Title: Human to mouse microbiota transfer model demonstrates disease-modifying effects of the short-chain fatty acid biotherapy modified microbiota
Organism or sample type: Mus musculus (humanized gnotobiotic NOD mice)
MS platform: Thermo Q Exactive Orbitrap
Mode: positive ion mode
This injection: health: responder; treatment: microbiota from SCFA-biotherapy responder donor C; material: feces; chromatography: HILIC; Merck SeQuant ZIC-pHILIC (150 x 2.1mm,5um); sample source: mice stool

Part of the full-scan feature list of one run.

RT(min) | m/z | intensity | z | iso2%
9.67 | 345.1658 | 1.5e6 | - | -
9.67 | 241.0822 | 1.2e6 | - | -
9.67 | 169.0614 | 9.9e5 | - | -
9.67 | 334.1501 | 9.3e5 | - | -
9.69 | 239.1142 | 5.1e6 | - | -
9.69 | 100.0394 | 1.2e6 | - | -
9.69 | 265.1916 | 1.1e6 | - | -
9.69 | 129.0662 | 9.4e5 | - | -
9.70 | 217.0715 | 1.4e6 | - | -
9.70 | 379.2960 | 1.3e6 | - | -
9.70 | 338.1227 | 9.6e5 | - | -
9.72 | 177.0664 | 4.0e6 | - | -
9.72 | 238.0711 | 2.7e6 | - | -
9.72 | 264.0736 | 1.9e6 | - | -
9.72 | 170.0928 | 1.5e6 | - | -
9.72 | 800.1760 | 9.4e5 | - | -
9.74 | 203.1032 | 2.4e6 | - | -
9.74 | 330.2141 | 2.2e6 | - | -
9.74 | 114.0552 | 1.7e6 | - | -
9.74 | 212.1398 | 1.4e6 | - | -
9.74 | 313.1764 | 1.1e6 | - | -
9.74 | 252.9758 | 1.0e6 | - | -
9.75 | 210.1131 | 3.3e6 | - | -
9.75 | 231.1343 | 1.9e6 | - | -
9.77 | 328.1613 | 2.1e6 | - | -
9.77 | 586.1772 | 1.8e6 | - | -
9.77 | 397.1610 | 1.3e6 | - | -
9.77 | 291.1339 | 1.0e6 | - | -
9.78 | 191.1032 | 3.1e6 | - | -
9.78 | 239.1030 | 2.6e6 | - | -
9.78 | 138.0552 | 1.7e6 | - | -
9.78 | 196.1084 | 1.4e6 | - | -
9.78 | 293.1237 | 1.2e6 | - | -
9.78 | 134.0815 | 1.1e6 | - | -
9.78 | 235.0715 | 9.9e5 | - | -
9.78 | 153.0662 | 9.6e5 | - | -
9.80 | 154.0978 | 4.3e6 | - | -
9.80 | 299.1605 | 2.0e6 | - | -
9.80 | 377.1350 | 1.5e6 | - | -
9.80 | 333.1155 | 1.1e6 | - | -
9.80 | 166.1073 | 1.1e6 | - | -
9.80 | 178.0712 | 1.0e6 | - | -
9.81 | 314.1737 | 3.7e6 | - | -
9.81 | 183.0770 | 2.9e6 | - | -
9.81 | 525.2681 | 1.9e6 | - | -
9.81 | 168.0771 | 1.5e6 | - | -
9.81 | 202.0716 | 1.2e6 | - | -
9.83 | 209.0929 | 2.3e6 | - | -
9.83 | 383.1819 | 1.6e6 | - | -
9.83 | 293.1433 | 1.1e6 | - | -
9.83 | 298.0911 | 9.9e5 | - | -
9.84 | 154.0867 | 4.3e6 | - | -
9.84 | 244.0814 | 2.3e6 | - | -
9.84 | 245.0771 | 2.0e6 | - | -
9.84 | 175.1086 | 1.7e6 | - | -
9.84 | 360.1925 | 9.6e5 | - | -
9.86 | 113.0347 | 3.0e6 | - | -
9.86 | 799.1725 | 2.2e6 | - | -
9.86 | 332.1713 | 1.6e6 | - | -
9.86 | 355.1502 | 1.5e6 | - | -
9.86 | 338.2080 | 1.3e6 | - | -
9.86 | 461.2400 | 1.2e6 | - | -
9.86 | 416.1557 | 1.0e6 | - | -
9.86 | 173.0927 | 1.0e6 | - | -
9.86 | 118.0654 | 9.7e5 | - | -
9.87 | 286.1276 | 5.0e6 | - | -
9.87 | 318.1548 | 1.1e6 | - | -
9.87 | 410.1602 | 1.0e6 | - | -
9.89 | 237.1603 | 3.3e6 | - | -
9.89 | 161.0924 | 3.1e6 | - | -
9.89 | 192.0872 | 2.1e6 | - | -
9.89 | 400.1600 | 1.5e6 | - | -
9.89 | 149.0602 | 1.4e6 | - | -
9.89 | 280.1044 | 1.3e6 | - | -
9.89 | 233.0926 | 1.1e6 | - | -
9.89 | 280.1286 | 9.6e5 | - | -
9.90 | 171.1132 | 2.8e6 | - | -
9.90 | 167.0378 | 2.7e6 | - | -
9.90 | 414.1395 | 1.9e6 | - | -
9.90 | 103.0543 | 1.7e6 | - | -
9.90 | 303.1054 | 1.3e6 | - | -
9.90 | 187.0912 | 1.3e6 | - | -
9.90 | 316.1016 | 1.2e6 | - | -
9.90 | 439.1737 | 1.0e6 | - | -
9.90 | 275.1120 | 9.8e5 | - | -
9.90 | 237.0979 | 9.3e5 | - | -
9.92 | 164.0746 | 3.5e6 | - | -
9.92 | 276.1085 | 2.6e6 | - | -
9.92 | 320.1345 | 1.4e6 | - | -
9.92 | 371.1453 | 1.4e6 | - | -
9.92 | 404.1543 | 1.1e6 | - | -
9.92 | 335.1451 | 1.0e6 | - | -
9.92 | 131.0495 | 9.4e5 | - | -
9.93 | 282.1333 | 2.8e6 | - | -
9.93 | 208.0832 | 1.7e6 | - | -
9.93 | 265.1303 | 1.1e6 | - | -
9.95 | 277.1176 | 2.7e6 | - | -
9.95 | 201.1240 | 1.4e6 | - | -
9.95 | 350.1440 | 1.1e6 | - | -
9.95 | 211.0717 | 9.6e5 | - | -
9.95 | 421.3067 | 9.5e5 | - | -
9.95 | 250.0732 | 9.5e5 | - | -
9.96 | 287.1239 | 5.1e6 | - | -
9.96 | 309.1811 | 4.2e6 | - | -
9.96 | 129.1049 | 4.1e6 | - | -
9.96 | 270.1096 | 3.8e6 | 1 | -
9.96 | 126.0664 | 2.2e6 | - | -
9.96 | 229.1438 | 1.8e6 | - | -
9.96 | 166.1015 | 1.4e6 | - | -
9.96 | 296.0750 | 1.2e6 | - | -
9.96 | 310.1294 | 1.1e6 | - | -
9.96 | 353.1344 | 1.0e6 | - | -
9.96 | 211.1336 | 9.9e5 | - | -
9.96 | 333.1573 | 9.5e5 | - | -
9.98 | 237.1241 | 4.3e6 | - | -
9.98 | 291.1197 | 1.6e6 | - | -
9.98 | 321.1445 | 1.5e6 | - | -
9.99 | 167.0823 | 4.0e6 | - | -
10.01 | 229.0691 | 1.9e6 | - | -
10.01 | 381.1660 | 1.7e6 | - | -
10.01 | 172.1086 | 1.5e6 | - | -
10.01 | 410.1671 | 1.2e6 | - | -
10.01 | 359.2661 | 9.7e5 | - | -
10.02 | 189.0747 | 1.2e6 | - | -
10.02 | 306.1557 | 9.6e5 | - | -
10.04 | 541.3396 | 2.7e6 | 1 | -
10.04 | 193.0979 | 2.3e6 | - | -
10.04 | 201.0960 | 2.0e6 | - | -
10.04 | 247.1547 | 1.4e6 | - | -
10.04 | 257.1502 | 1.3e6 | - | -
10.04 | 266.1250 | 1.3e6 | - | -
10.04 | 451.2565 | 1.1e6 | - | -
10.04 | 317.1347 | 1.0e6 | - | -
10.05 | 209.0121 | 5.0e6 | - | -
10.05 | 426.2246 | 3.0e6 | - | -
10.05 | 239.1395 | 2.4e6 | - | -
10.05 | 252.9759 | 1.9e6 | - | -
10.05 | 284.1241 | 1.8e6 | - | -
10.05 | 238.1288 | 9.7e5 | - | -
10.07 | 243.1076 | 2.6e6 | - | -
10.07 | 367.1665 | 1.8e6 | - | -
10.07 | 230.9940 | 1.7e6 | - | -
10.07 | 171.0656 | 1.0e6 | - | -
10.08 | 199.1083 | 2.3e6 | - | -
10.08 | 415.1833 | 1.3e6 | - | -
10.08 | 111.0555 | 9.8e5 | - | -
10.10 | 238.0939 | 4.7e6 | - | -
10.10 | 282.0963 | 2.2e6 | - | -
10.10 | 137.0271 | 2.0e6 | - | -
10.10 | 356.0748 | 1.2e6 | - | -
10.11 | 304.1653 | 3.8e6 | - | -
10.11 | 294.1198 | 2.4e6 | - | -
10.11 | 324.1446 | 1.0e6 | - | -
10.11 | 255.1083 | 1.0e6 | - | -
10.13 | 195.0883 | 5.2e6 | - | -
10.13 | 184.0974 | 5.2e6 | - | -
10.13 | 260.1497 | 4.8e6 | - | -
10.13 | 281.1117 | 3.8e6 | - | -
10.13 | 274.0926 | 3.6e6 | - | -
10.13 | 358.1627 | 3.1e6 | - | -
10.13 | 200.1287 | 2.2e6 | - | -
10.13 | 355.1868 | 1.4e6 | - | -
10.13 | 330.1545 | 1.1e6 | - | -
10.13 | 478.2296 | 9.5e5 | - | -
10.14 | 337.1392 | 2.6e6 | - | -
10.14 | 142.0503 | 1.3e6 | - | -
10.16 | 279.1710 | 1.8e6 | - | -
10.16 | 335.0959 | 1.5e6 | - | -
10.16 | 217.0905 | 1.1e6 | - | -
10.17 | 243.0871 | 2.3e6 | - | -
10.17 | 328.1530 | 1.6e6 | - | -
10.17 | 335.1253 | 1.1e6 | - | -
10.17 | 383.1455 | 9.6e5 | - | -
10.19 | 138.0433 | 1.7e6 | - | -
10.19 | 251.1395 | 1.2e6 | - | -
10.19 | 370.1770 | 1.0e6 | - | -
10.19 | 368.1339 | 9.9e5 | - | -
10.20 | 341.1347 | 1.5e6 | - | -
10.20 | 233.0662 | 1.1e6 | - | -
10.20 | 242.1239 | 9.7e5 | - | -
10.22 | 114.0664 | 3.5e6 | - | -
10.22 | 364.1366 | 3.1e6 | - | -
10.22 | 247.0799 | 2.6e6 | - | -
10.22 | 305.1709 | 2.0e6 | - | -
10.22 | 260.1335 | 1.4e6 | - | -
10.22 | 264.0858 | 1.1e6 | - | -
10.24 | 222.0880 | 3.0e6 | - | -
10.24 | 266.1871 | 2.2e6 | - | -
10.24 | 301.1388 | 1.2e6 | - | -
10.24 | 387.1926 | 9.8e5 | - | -
10.25 | 159.0659 | 1.8e6 | - | -
10.25 | 226.1187 | 1.6e6 | - | -
10.25 | 113.0478 | 1.3e6 | - | -
10.25 | 234.0880 | 1.3e6 | - | -
10.25 | 159.1132 | 1.1e6 | - | -
10.25 | 800.1766 | 1.1e6 | - | -
10.25 | 407.1846 | 1.0e6 | - | -
10.25 | 344.1836 | 9.4e5 | - | -
10.25 | 236.1495 | 9.3e5 | - | -
10.27 | 218.0489 | 1.9e6 | - | -
